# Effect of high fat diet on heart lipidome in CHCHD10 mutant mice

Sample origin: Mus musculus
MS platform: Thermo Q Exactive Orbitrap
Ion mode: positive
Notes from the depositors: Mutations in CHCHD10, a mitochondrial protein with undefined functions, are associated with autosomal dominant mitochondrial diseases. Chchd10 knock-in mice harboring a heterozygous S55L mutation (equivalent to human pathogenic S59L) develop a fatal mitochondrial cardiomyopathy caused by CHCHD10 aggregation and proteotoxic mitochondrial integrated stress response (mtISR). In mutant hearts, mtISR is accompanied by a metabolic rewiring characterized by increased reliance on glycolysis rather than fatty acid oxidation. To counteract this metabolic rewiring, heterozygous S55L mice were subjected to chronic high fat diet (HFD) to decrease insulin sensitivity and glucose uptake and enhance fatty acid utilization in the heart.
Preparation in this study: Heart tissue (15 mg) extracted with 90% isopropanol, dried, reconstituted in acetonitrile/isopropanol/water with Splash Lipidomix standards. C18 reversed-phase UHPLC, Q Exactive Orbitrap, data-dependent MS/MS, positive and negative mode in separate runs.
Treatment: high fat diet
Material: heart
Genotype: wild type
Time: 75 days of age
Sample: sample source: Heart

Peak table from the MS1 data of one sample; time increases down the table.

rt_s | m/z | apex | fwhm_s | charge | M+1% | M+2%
1291 | 810.6361 | 3.5e6 | 8 | 1 | 55 | 10
1291 | 647.5594 | 2.9e6 | 9 | 1 | 51 | 9
1291 | 746.6072 | 2.5e6 | 9 | 1 | 65 | 24
1291 | 854.6982 | 1.7e6 | 11 | 1 | 60 | -
1291 | 367.3204 | 1.2e6 | 9 | 1 | 29 | -
1291 | 996.7308 | 1.0e6 | 7 | 1 | 50 | -
1291 | 746.6410 | 6.9e5 | 19 | 1 | 49 | -
1291 | 706.6335 | 5.4e5 | 8 | 1 | 43 | -
1291 | 646.5378 | 5.3e5 | 9 | - | - | -
1291 | 856.6181 | 4.4e5 | 12 | 1 | 64 | -
1291 | 740.6157 | 4.3e5 | 12 | - | - | -
1291 | 897.7134 | 4.2e5 | 20 | 1 | 86 | -
1291 | 702.6028 | 3.3e5 | 9 | - | - | -
1292 | 695.7015 | 4.4e6 | 9 | 1 | 50 | 14
1292 | 638.6164 | 2.3e6 | 11 | 1 | 44 | 18
1292 | 834.6363 | 1.6e6 | 11 | 1 | 66 | 15
1292 | 652.6344 | 1.5e6 | 9 | 1 | 42 | 17
1292 | 552.5714 | 1.2e6 | 8 | 1 | 42 | -
1292 | 974.7498 | 1.2e6 | 9 | 1 | 82 | 28
1292 | 680.6185 | 1.0e6 | 19 | 1 | 50 | 15
1292 | 264.2681 | 5.3e5 | 9 | - | - | -
1292 | 727.6273 | 5.1e5 | 13 | - | - | -
1292 | 685.5749 | 5.1e5 | 11 | - | - | -
1292 | 644.5552 | 4.7e5 | 8 | - | - | -
1293 | 337.2732 | 6.6e6 | 8 | 1 | 21 | -
1293 | 668.5943 | 6.0e6 | 9 | 1 | 49 | 11
1293 | 632.5377 | 4.2e6 | 9 | 1 | 41 | 17
1293 | 681.6860 | 3.6e6 | 8 | 1 | 49 | 14
1293 | 1188.1564 | 2.6e6 | 7 | 1 | 79 | 36
1293 | 558.5608 | 1.7e6 | 8 | 1 | 39 | 9
1293 | 667.6681 | 1.0e6 | 8 | 1 | 49 | -
1293 | 846.6843 | 1.0e6 | 13 | 1 | 19 | -
1293 | 747.7326 | 8.7e5 | 9 | 1 | 48 | -
1293 | 701.5418 | 4.2e5 | 8 | - | - | -
1294 | 828.6841 | 1.6e6 | 12 | 1 | 43 | -
1294 | 578.6587 | 9.6e5 | 9 | 1 | 44 | -
1294 | 733.7165 | 6.2e5 | 9 | 1 | 55 | -
1294 | 690.6469 | 4.4e5 | 12 | - | - | -
1294 | 626.6072 | 3.3e5 | 13 | - | - | -
1295 | 684.5711 | 7.8e5 | 12 | - | - | -
1296 | 758.6047 | 5.5e6 | 11 | 1 | 43 | -
1296 | 841.7150 | 2.8e6 | 12 | 1 | 56 | 17
1296 | 754.5704 | 8.8e5 | 11 | 1 | 55 | -
1296 | 726.6241 | 8.4e5 | 16 | - | - | -
1296 | 584.5768 | 4.1e5 | 11 | - | - | -
1298 | 844.6778 | 5.6e6 | 14 | 1 | 52 | -
1298 | 818.6623 | 5.6e6 | 11 | 1 | 53 | 38
1298 | 732.5892 | 3.8e6 | 9 | 1 | 45 | 12
1298 | 714.6029 | 2.2e6 | 9 | 1 | 54 | -
1298 | 721.7172 | 1.4e6 | 8 | 1 | 44 | -
1298 | 707.7016 | 1.1e6 | 8 | 1 | 50 | -
1298 | 752.6390 | 9.3e5 | 13 | 1 | 55 | -
1298 | 719.5586 | 8.1e5 | 8 | 1 | 41 | -
1298 | 779.6579 | 5.0e5 | 16 | - | - | -
1298 | 693.6855 | 4.5e5 | 7 | 1 | 47 | -
1298 | 1052.7881 | 3.9e5 | 15 | 1 | 64 | -
1299 | 894.6934 | 3.1e6 | 9 | 1 | 57 | 29
1299 | 693.5422 | 3.1e6 | 11 | 1 | 50 | -
1299 | 803.6994 | 2.6e6 | 12 | 1 | 46 | 15
1299 | 830.7070 | 1.7e6 | 9 | 1 | 58 | 13
1299 | 658.5531 | 1.7e6 | 9 | 1 | 45 | 20
1299 | 802.6336 | 1.2e6 | 12 | 1 | 73 | 21
1299 | 709.5158 | 1.1e6 | 7 | 1 | 43 | -
1299 | 874.6527 | 1.1e6 | 11 | 1 | 47 | 37
1299 | 664.6332 | 9.2e5 | 13 | 1 | 52 | -
1299 | 678.6506 | 5.5e5 | 11 | 1 | 55 | -
1299 | 671.5554 | 5.2e5 | 11 | 1 | 45 | -
1299 | 866.6602 | 5.0e5 | 15 | 1 | 51 | -
1299 | 863.6957 | 3.8e5 | 13 | - | - | -
1300 | 798.6813 | 1.6e6 | 9 | 1 | 59 | 20
1300 | 1031.7277 | 5.0e5 | 8 | 1 | 62 | -
1301 | 1026.7732 | 1.1e6 | 8 | 1 | 76 | 36
1301 | 905.6691 | 8.3e5 | 11 | 1 | 64 | -
1301 | 575.5031 | 7.9e5 | 8 | 1 | 40 | -
1301 | 774.6344 | 7.5e5 | 11 | 1 | 50 | -
1301 | 780.6670 | 5.3e5 | 11 | 1 | 65 | -
1301 | 930.7760 | 5.0e5 | 30 | 1 | 64 | -
1301 | 905.7613 | 4.4e5 | 29 | - | - | -
1301 | 895.6394 | 3.9e5 | 12 | - | - | -
1301 | 835.6676 | 3.6e5 | 11 | - | - | -
1302 | 853.6541 | 4.1e6 | 8 | 1 | 51 | 18
1302 | 838.1823 | 1.1e6 | 8 | - | - | -
1302 | 768.6280 | 1.1e6 | 9 | 1 | 75 | -
1302 | 1024.7656 | 5.4e5 | 9 | - | - | -
1302 | 868.6651 | 3.3e5 | 12 | 1 | 55 | -
1303 | 760.6202 | 2.2e6 | 8 | 1 | 46 | 12
1303 | 896.6390 | 4.1e5 | 12 | - | - | -
1303 | 598.5589 | 3.5e5 | 8 | - | - | -
1305 | 922.6590 | 2.0e6 | 13 | 1 | 50 | 20
1305 | 784.6206 | 1.2e6 | 14 | 1 | 52 | -
1306 | 870.6939 | 4.8e6 | 10 | 1 | 54 | 14
1306 | 740.6409 | 2.3e6 | 10 | 1 | 45 | 12
1306 | 385.2734 | 1.9e6 | 8 | 1 | 30 | -
1306 | 745.5955 | 5.3e5 | 8 | - | - | -
1306 | 553.3894 | 4.3e5 | 87 | - | - | -
1306 | 892.6756 | 4.0e5 | 8 | 1 | 68 | -
1306 | 1054.7855 | 3.7e5 | 12 | 1 | 68 | -
1306 | 467.3729 | 3.6e5 | 13 | - | - | -
1307 | 670.5766 | 4.1e6 | 10 | 1 | 47 | -
1307 | 626.5717 | 2.1e6 | 10 | 1 | 44 | 11
1307 | 675.5322 | 1.4e6 | 8 | 1 | 55 | -
1307 | 657.5428 | 1.2e6 | 16 | - | - | -
1307 | 646.5769 | 8.9e5 | 13 | 1 | 31 | -
1307 | 771.6112 | 7.5e5 | 11 | 1 | 60 | -
1307 | 651.5323 | 6.1e5 | 16 | 1 | 49 | -
1307 | 904.7588 | 6.1e5 | 31 | - | - | -
1307 | 691.5046 | 5.1e5 | 8 | 1 | 57 | -
1307 | 591.5345 | 4.7e5 | 10 | 1 | 55 | -
1307 | 647.5016 | 4.0e5 | 7 | - | - | -
1307 | 493.3887 | 4.0e5 | 11 | - | - | -
1307 | 600.5561 | 3.4e5 | 10 | - | - | -
1308 | 766.6555 | 3.3e6 | 11 | 1 | 51 | 17
1308 | 652.5875 | 2.4e6 | 16 | 1 | 45 | 12
1308 | 631.5273 | 1.3e6 | 10 | 1 | 56 | -
1308 | 850.6735 | 5.4e5 | 7 | 1 | 63 | -
1308 | 673.5172 | 3.3e5 | 10 | - | - | -
1309 | 666.6392 | 4.3e6 | 8 | 1 | 47 | 12
1309 | 688.6213 | 1.4e6 | 10 | 1 | 52 | -
1309 | 906.7306 | 5.4e5 | 10 | 1 | 58 | -
1311 | 792.6711 | 2.1e6 | 12 | 1 | 59 | -
1311 | 797.6263 | 4.8e5 | 12 | 1 | 64 | -
1311 | 745.5691 | 4.2e5 | 7 | 1 | 69 | -
1311 | 1076.7897 | 3.8e5 | 11 | 1 | 90 | -
1312 | 596.5981 | 1.7e6 | 8 | 1 | 50 | 8
1312 | 580.6392 | 1.5e6 | 10 | 1 | 46 | -
1312 | 740.6169 | 1.0e6 | 7 | 1 | 57 | -
1312 | 784.6655 | 7.3e5 | 14 | 1 | 54 | 28
1312 | 810.6818 | 5.1e5 | 13 | 1 | 63 | -
1312 | 737.5483 | 4.9e5 | 12 | 1 | 69 | -
1312 | 786.6363 | 3.7e5 | 11 | - | - | -
1312 | 683.5587 | 3.7e5 | 8 | 1 | 41 | -
1313 | 716.6186 | 4.8e6 | 10 | 1 | 55 | 18
1313 | 721.5739 | 2.1e6 | 8 | 1 | 45 | 14
1313 | 678.6032 | 7.0e5 | 10 | 1 | 42 | -
1313 | 699.5906 | 3.3e5 | 10 | 1 | 59 | -
1314 | 640.6237 | 3.4e6 | 12 | 1 | 44 | 10
1314 | 714.6036 | 1.8e6 | 10 | 1 | 56 | -
1314 | 662.6056 | 1.0e6 | 12 | 1 | 44 | -
1314 | 852.6475 | 9.8e5 | 10 | - | - | -
1314 | 719.5592 | 7.9e5 | 10 | 1 | 56 | -
1314 | 832.6768 | 6.4e5 | 8 | 1 | 49 | -
1315 | 695.5582 | 5.5e6 | 10 | 1 | 50 | 12
1315 | 655.5664 | 4.4e6 | 10 | 1 | 44 | 12
1315 | 672.5927 | 3.8e6 | 12 | 1 | 38 | -
1315 | 677.5478 | 2.5e6 | 11 | 1 | 48 | -
1315 | 711.5323 | 1.4e6 | 8 | 1 | 45 | -
1315 | 709.7179 | 8.6e5 | 8 | 1 | 46 | -
1315 | 637.5565 | 7.7e5 | 10 | - | - | -
1315 | 695.7012 | 7.0e5 | 6 | 1 | 53 | -
1315 | 389.3048 | 6.1e5 | 17 | 1 | 35 | -
1315 | 674.5786 | 5.4e5 | 7 | - | - | -
1315 | 652.6330 | 4.8e5 | 10 | 1 | 46 | -
1315 | 660.6300 | 4.5e5 | 10 | 1 | 47 | -
1317 | 693.5191 | 5.4e5 | 10 | 1 | 42 | -
1317 | 572.5765 | 3.6e5 | 11 | 1 | 50 | -
1318 | 653.5483 | 1.6e6 | 10 | 1 | 32 | -
1318 | 648.5923 | 1.4e6 | 11 | 1 | 55 | 9
1318 | 902.7442 | 6.1e5 | 17 | 1 | 68 | -
1318 | 858.6925 | 4.8e5 | 11 | 1 | 58 | 31
1318 | 628.5531 | 4.3e5 | 16 | - | - | -
1319 | 818.7185 | 1.9e6 | 10 | 1 | 24 | -
1320 | 656.5950 | 5.3e6 | 10 | 1 | 43 | 11
1320 | 834.6790 | 4.7e6 | 7 | 1 | 55 | 16
1320 | 812.6970 | 4.0e6 | 8 | 1 | 52 | 14
1320 | 794.6862 | 1.1e6 | 8 | 1 | 54 | 20
1320 | 654.5676 | 7.2e5 | 8 | - | - | -
1320 | 850.6551 | 4.1e5 | 6 | 1 | 55 | -
1321 | 829.7153 | 6.4e6 | 11 | 1 | 32 | -
1321 | 694.7180 | 4.5e6 | 10 | 1 | 46 | 12
1321 | 830.6996 | 2.7e6 | 13 | 1 | 67 | -
1321 | 680.7025 | 2.0e6 | 8 | 1 | 45 | 12
1321 | 851.6972 | 8.2e5 | 8 | 1 | 49 | 15
1321 | 646.5767 | 6.5e5 | 10 | - | - | -
1321 | 361.2735 | 6.0e5 | 8 | 1 | 19 | -
1323 | 856.7153 | 7.7e5 | 17 | 1 | 60 | -
1323 | 387.2889 | 5.7e5 | 18 | - | - | -
1323 | 928.7610 | 4.8e5 | 17 | 1 | 79 | -
1324 | 596.5972 | 1.6e6 | 8 | 1 | 43 | -
1324 | 742.6345 | 8.2e5 | 10 | 1 | 50 | -
1324 | 685.5382 | 3.7e5 | 7 | - | - | -
1324 | 711.5539 | 3.6e5 | 7 | - | - | -
1325 | 906.2586 | 4.7e6 | 8 | 1 | 85 | 78
1325 | 680.5827 | 2.8e6 | 8 | 1 | 45 | 15
1325 | 706.5975 | 2.5e6 | 10 | 1 | 51 | 16
1326 | 804.6833 | 3.5e6 | 11 | 1 | 48 | -
1326 | 1028.7888 | 3.0e6 | 10 | 1 | 65 | 38
1326 | 687.5322 | 2.0e6 | 11 | 1 | 44 | 14
1326 | 1033.7438 | 1.5e6 | 10 | 1 | 59 | 31
1326 | 774.3554 | 7.7e5 | 8 | 1 | 36 | -
1326 | 575.5033 | 5.6e5 | 10 | 1 | 32 | -
1326 | 758.3823 | 3.9e5 | 7 | - | - | -
1326 | 756.5356 | 3.6e5 | 9 | - | - | -
1326 | 880.7122 | 3.4e5 | 31 | 1 | 59 | -
1327 | 619.5269 | 6.7e6 | 8 | 1 | 45 | 10
1327 | 631.5654 | 6.6e6 | 9 | 1 | 45 | 11
1327 | 367.3203 | 3.6e6 | 8 | 1 | 27 | -
1327 | 577.5188 | 1.7e6 | 12 | 1 | 47 | -
1327 | 635.5008 | 1.1e6 | 8 | 1 | 44 | -
1327 | 744.5909 | 8.5e5 | 8 | 1 | 54 | -
1327 | 1052.7634 | 3.8e5 | 8 | 1 | 77 | -
1329 | 661.5162 | 4.7e6 | 8 | 1 | 47 | 14
1329 | 623.5611 | 3.8e6 | 8 | 1 | 42 | 9
1329 | 313.2733 | 3.8e6 | 8 | 1 | 26 | -
1329 | 649.5756 | 1.4e6 | 11 | 1 | 58 | 10
1329 | 753.4276 | 1.4e6 | 8 | 1 | 41 | -
1329 | 907.7778 | 1.0e6 | 26 | - | - | -
1329 | 597.5452 | 5.7e5 | 7 | 1 | 38 | -
1329 | 838.6237 | 5.6e5 | 12 | 1 | 46 | -
1329 | 814.6882 | 5.1e5 | 5 | - | - | -
1330 | 657.5805 | 4.4e6 | 8 | 1 | 46 | 13
1330 | 674.6069 | 2.5e6 | 8 | 1 | 42 | -
1330 | 563.5393 | 2.1e6 | 9 | 1 | 41 | 8
1330 | 603.5333 | 2.0e6 | 9 | 1 | 48 | -
1330 | 1054.8048 | 1.2e6 | 8 | 1 | 65 | 45
1330 | 679.5628 | 1.1e6 | 8 | - | - | -
1330 | 730.5190 | 8.0e5 | 9 | 1 | 62 | -
1330 | 706.6802 | 7.2e5 | 11 | 1 | 52 | -
1330 | 911.7291 | 6.4e5 | 19 | 1 | 76 | -
1330 | 1059.7590 | 6.4e5 | 9 | 1 | 67 | -
1330 | 682.6342 | 6.1e5 | 12 | 1 | 58 | -
1330 | 937.7439 | 5.3e5 | 13 | 1 | 50 | -
1330 | 555.5345 | 3.8e5 | 9 | - | - | -
1331 | 581.5509 | 2.2e6 | 7 | 1 | 43 | -
1331 | 749.7485 | 2.1e6 | 12 | 1 | 61 | 17
1331 | 686.5848 | 2.0e6 | 8 | 1 | 50 | -
1331 | 697.5735 | 1.9e6 | 9 | 1 | 44 | 12
1331 | 735.7325 | 1.5e6 | 12 | 1 | 61 | -
1331 | 391.2838 | 8.8e5 | 225 | - | - | -
1331 | 896.7100 | 7.6e5 | 24 | 1 | 78 | -
1331 | 612.6076 | 5.5e5 | 9 | - | - | -
1331 | 365.3048 | 5.1e5 | 8 | - | - | -
1331 | 537.5229 | 4.8e5 | 6 | 1 | 52 | -
1332 | 654.6385 | 1.8e6 | 11 | 1 | 47 | -
1332 | 721.7175 | 5.3e5 | 13 | 1 | 56 | -
1332 | 787.6389 | 4.8e5 | 6 | - | - | -
1332 | 713.5486 | 4.2e5 | 9 | - | - | -
1333 | 846.6936 | 3.9e6 | 9 | 1 | 52 | 18
1333 | 760.6203 | 7.9e5 | 8 | 1 | 57 | -
1333 | 894.6931 | 5.2e5 | 14 | 1 | 53 | -
1334 | 709.7173 | 3.5e6 | 9 | 1 | 54 | 19
1334 | 660.5686 | 2.9e6 | 9 | 1 | 46 | -
1334 | 872.7090 | 2.7e6 | 11 | 1 | 61 | 21
1334 | 666.6470 | 2.1e6 | 9 | 1 | 43 | -
1334 | 586.5917 | 1.5e6 | 9 | 1 | 50 | -
1334 | 780.6698 | 1.2e6 | 13 | 1 | 55 | 24
1334 | 806.6864 | 9.4e5 | 31 | 1 | 54 | -
1334 | 264.2681 | 5.4e5 | 8 | - | - | -
1336 | 723.7328 | 5.0e6 | 9 | 1 | 49 | 13
1336 | 580.6024 | 1.5e6 | 8 | 1 | 41 | -
1336 | 680.6654 | 1.3e6 | 9 | 1 | 42 | -
1336 | 695.7009 | 1.2e6 | 8 | 1 | 47 | -
1336 | 754.6558 | 8.6e5 | 12 | 1 | 54 | -
1336 | 369.3361 | 6.7e5 | 8 | - | - | -
1337 | 809.6984 | 4.9e5 | 11 | - | - | -
1338 | 824.6542 | 6.3e6 | 9 | 1 | 60 | 21
1338 | 843.7307 | 3.3e6 | 13 | 1 | 59 | 17
1338 | 607.5661 | 1.2e6 | 8 | 1 | 51 | -
1338 | 589.5550 | 7.1e5 | 18 | 1 | 45 | -
1338 | 1007.7870 | 4.9e5 | 12 | - | - | -
1339 | 716.6183 | 7.7e5 | 11 | - | - | -
1339 | 846.6354 | 5.4e5 | 7 | 1 | 53 | -
1339 | 966.6572 | 4.0e5 | 7 | 1 | 50 | -
1339 | 909.7127 | 3.6e5 | 7 | - | - | -
1340 | 773.6277 | 4.2e5 | 6 | - | - | -
1340 | 694.5971 | 3.8e5 | 11 | 1 | 57 | -
1340 | 720.6130 | 3.3e5 | 8 | - | - | -
1342 | 749.5471 | 4.2e6 | 6 | 1 | 64 | 22
1342 | 980.2774 | 2.3e6 | 7 | 1 | 97 | 91
1342 | 771.6029 | 1.8e6 | 7 | 1 | 40 | -
1342 | 786.6387 | 1.5e6 | 8 | - | - | -
1342 | 765.5223 | 1.2e6 | 7 | 1 | 43 | 17
1342 | 898.7221 | 4.7e5 | 24 | - | - | -
1342 | 828.6845 | 3.5e5 | 9 | - | - | -
1343 | 768.6720 | 2.0e6 | 8 | 1 | 47 | 14
1343 | 645.4880 | 8.3e5 | 9 | 1 | 46 | -
1343 | 577.4252 | 7.2e5 | 8 | 1 | 33 | -
1343 | 535.3783 | 5.6e5 | 8 | 1 | 50 | -
1343 | 509.3625 | 4.5e5 | 8 | - | - | -
1343 | 1036.7672 | 4.2e5 | 8 | - | - | -
1343 | 523.3785 | 4.0e5 | 7 | - | - | -
1343 | 399.2524 | 3.9e5 | 8 | - | - | -
1343 | 603.4407 | 3.8e5 | 7 | - | - | -
1343 | 785.6219 | 3.8e5 | 15 | - | - | -
1343 | 441.2995 | 3.7e5 | 8 | - | - | -
1343 | 709.5550 | 3.5e5 | 6 | - | - | -
1343 | 671.5036 | 3.3e5 | 6 | - | - | -
1344 | 794.6865 | 2.1e6 | 9 | 1 | 57 | 18
1344 | 961.7014 | 1.9e6 | 8 | 1 | 56 | 25
1344 | 680.6179 | 1.8e6 | 14 | 1 | 65 | -
1344 | 878.7427 | 8.4e5 | 12 | 1 | 75 | -
1344 | 793.5566 | 7.0e5 | 14 | - | - | -
1344 | 856.7013 | 6.5e5 | 6 | 1 | 62 | -
1344 | 944.6744 | 5.9e5 | 13 | 1 | 50 | -
1344 | 626.5899 | 5.8e5 | 7 | 1 | 50 | -
1344 | 764.5214 | 5.7e5 | 11 | - | - | -
1344 | 787.6235 | 5.5e5 | 6 | - | - | -
1344 | 732.6137 | 5.0e5 | 34 | 1 | 73 | -
1344 | 624.5936 | 4.8e5 | 14 | 1 | 38 | -
1344 | 467.3154 | 4.8e5 | 8 | - | - | -
1344 | 621.4866 | 4.6e5 | 13 | - | - | -
1344 | 591.4409 | 4.3e5 | 12 | - | - | -
1344 | 1008.7978 | 4.2e5 | 8 | - | - | -
1344 | 790.5371 | 3.9e5 | 11 | - | - | -
1344 | 627.5703 | 3.5e5 | 6 | - | - | -
1344 | 809.5848 | 3.3e5 | 32 | - | - | -
1345 | 597.4875 | 6.9e6 | 9 | 1 | 41 | -
1345 | 904.7589 | 3.0e6 | 11 | 1 | 69 | -
1345 | 654.6027 | 2.2e6 | 8 | 1 | 46 | -
1345 | 930.7746 | 1.9e6 | 13 | 1 | 62 | -
1345 | 651.6473 | 1.7e6 | 7 | 1 | 25 | -
1345 | 674.6072 | 1.4e6 | 9 | 1 | 40 | -
1345 | 830.6615 | 1.3e6 | 8 | 1 | 49 | 12
1345 | 676.6583 | 8.0e5 | 7 | 1 | 43 | -
1345 | 385.2731 | 7.8e5 | 12 | - | - | -
1345 | 1014.7865 | 7.6e5 | 7 | 1 | 62 | -
1345 | 758.6277 | 7.0e5 | 11 | - | - | -
1345 | 838.6701 | 6.1e5 | 7 | 1 | 56 | -
1345 | 619.5669 | 5.5e5 | 11 | - | - | -
1345 | 620.5735 | 5.3e5 | 6 | - | - | -
1345 | 282.2788 | 4.5e5 | 25 | - | - | -
1345 | 1080.8186 | 4.2e5 | 8 | 1 | 70 | -
1345 | 1040.8014 | 3.7e5 | 8 | - | - | -
1345 | 988.8514 | 3.6e5 | 13 | 1 | 79 | -
1345 | 820.7019 | 3.5e5 | 12 | 1 | 67 | -
1345 | 881.4725 | 3.4e5 | 7 | - | - | -
1346 | 577.5189 | 2.6e6 | 8 | 1 | 48 | -
1346 | 1004.7886 | 2.1e6 | 8 | 1 | 67 | -
1346 | 1032.8025 | 1.3e6 | 12 | 1 | 49 | 19
1346 | 812.6960 | 1.2e6 | 8 | - | - | -
1346 | 768.6468 | 1.2e6 | 6 | 1 | 39 | -
1346 | 698.6076 | 8.7e5 | 8 | 1 | 41 | -
1346 | 633.5809 | 4.4e5 | 8 | - | - | -
1346 | 663.9485 | 3.8e5 | 35 | - | - | -
1346 | 649.6096 | 3.3e5 | 6 | - | - | -
1347 | 662.6433 | 2.7e6 | 12 | 1 | 57 | 13
1347 | 625.6324 | 2.1e6 | 8 | 1 | 20 | -
1347 | 644.6342 | 1.7e6 | 11 | 1 | 49 | -
1347 | 706.6330 | 1.1e6 | 9 | 1 | 62 | -
1347 | 921.7508 | 6.4e5 | 9 | 1 | 50 | -
1347 | 698.6638 | 6.2e5 | 5 | - | - | -
1347 | 853.7274 | 4.7e5 | 13 | 1 | 65 | -
1347 | 860.7080 | 3.9e5 | 5 | 1 | 65 | -
1347 | 782.6330 | 3.7e5 | 11 | 1 | 63 | -
1347 | 840.7262 | 3.5e5 | 13 | - | - | -
1347 | 665.5125 | 3.3e5 | 7 | - | - | -
1349 | 797.6428 | 5.4e6 | 8 | - | - | -
1349 | 613.5707 | 3.0e6 | 8 | - | - | -
1349 | 726.6388 | 2.6e6 | 8 | 1 | 48 | -
1349 | 819.6252 | 2.4e6 | 8 | 1 | 77 | 18
1349 | 841.6802 | 2.3e6 | 9 | 1 | 43 | 17
1349 | 835.6004 | 2.2e6 | 11 | 1 | 59 | -
1349 | 815.5923 | 1.6e6 | 7 | 1 | 31 | -
1349 | 744.6467 | 1.5e6 | 8 | 1 | 69 | -
1349 | 742.6334 | 1.5e6 | 8 | 1 | 35 | -
1349 | 710.6163 | 1.2e6 | 12 | - | - | -
1349 | 916.6750 | 1.1e6 | 11 | 1 | 78 | -
1349 | 477.4449 | 3.8e5 | 6 | - | - | -
1350 | 737.7481 | 3.6e6 | 6 | 1 | 50 | 14
1350 | 723.7324 | 3.5e6 | 7 | 1 | 54 | -
1350 | 1030.8027 | 2.9e6 | 11 | 1 | 65 | -
1350 | 718.6340 | 2.1e6 | 14 | 1 | 48 | 14
1350 | 680.6646 | 1.7e6 | 7 | 1 | 42 | -
1350 | 658.6104 | 1.3e6 | 6 | - | - | -
1350 | 694.6823 | 1.2e6 | 7 | 1 | 42 | -
1350 | 782.5702 | 1.1e6 | 47 | - | - | -
1350 | 870.6939 | 6.6e5 | 9 | - | - | -
1350 | 673.5174 | 6.5e5 | 6 | 1 | 65 | -
1350 | 389.3045 | 6.1e5 | 13 | 1 | 27 | -
1350 | 856.7150 | 5.7e5 | 5 | - | - | -
1350 | 1016.8019 | 3.7e5 | 11 | 1 | 90 | -
1350 | 823.7140 | 3.6e5 | 6 | - | - | -
1351 | 608.6697 | 2.8e6 | 8 | 1 | 38 | 14
1351 | 1056.8205 | 2.2e6 | 11 | 1 | 72 | -
1351 | 600.6052 | 9.0e5 | 8 | - | - | -
1351 | 1170.8521 | 4.2e5 | 7 | - | - | -
1352 | 683.5979 | 6.4e6 | 7 | 1 | 49 | -
1352 | 700.6232 | 5.3e6 | 7 | 1 | 52 | -
1352 | 1058.8143 | 2.6e6 | 8 | 1 | 70 | 24
1352 | 858.7189 | 1.4e6 | 9 | 1 | 56 | -
1352 | 651.5310 | 1.1e6 | 7 | 1 | 42 | -
1352 | 796.6310 | 1.1e6 | 15 | - | - | -
1352 | 677.6260 | 1.1e6 | 6 | - | - | -
1352 | 1075.8409 | 8.7e5 | 7 | 1 | 69 | -
1352 | 813.6545 | 8.1e5 | 7 | - | - | -
1352 | 908.7887 | 7.2e5 | 33 | 1 | 60 | -
1352 | 601.6104 | 5.9e5 | 7 | - | - | -
1352 | 861.6759 | 3.5e5 | 9 | - | - | -
1352 | 572.5248 | 3.4e5 | 17 | - | - | -
1353 | 708.6121 | 5.4e6 | 8 | 1 | 62 | -
1353 | 682.5976 | 5.2e6 | 7 | - | - | -
1353 | 659.5951 | 3.1e6 | 13 | 1 | 57 | -
1353 | 547.4721 | 2.7e6 | 7 | 1 | 37 | -
1353 | 734.6293 | 1.8e6 | 7 | 1 | 55 | -
1353 | 656.5818 | 1.6e6 | 15 | - | - | -
1353 | 676.6226 | 1.6e6 | 7 | - | - | -
1353 | 832.7045 | 1.4e6 | 17 | 1 | 62 | -
1353 | 665.5882 | 7.8e5 | 8 | - | - | -
1353 | 1078.8187 | 7.5e5 | 7 | 1 | 78 | -
1353 | 882.7175 | 6.9e5 | 20 | 1 | 85 | -
1353 | 759.5729 | 6.1e5 | 23 | - | - | -
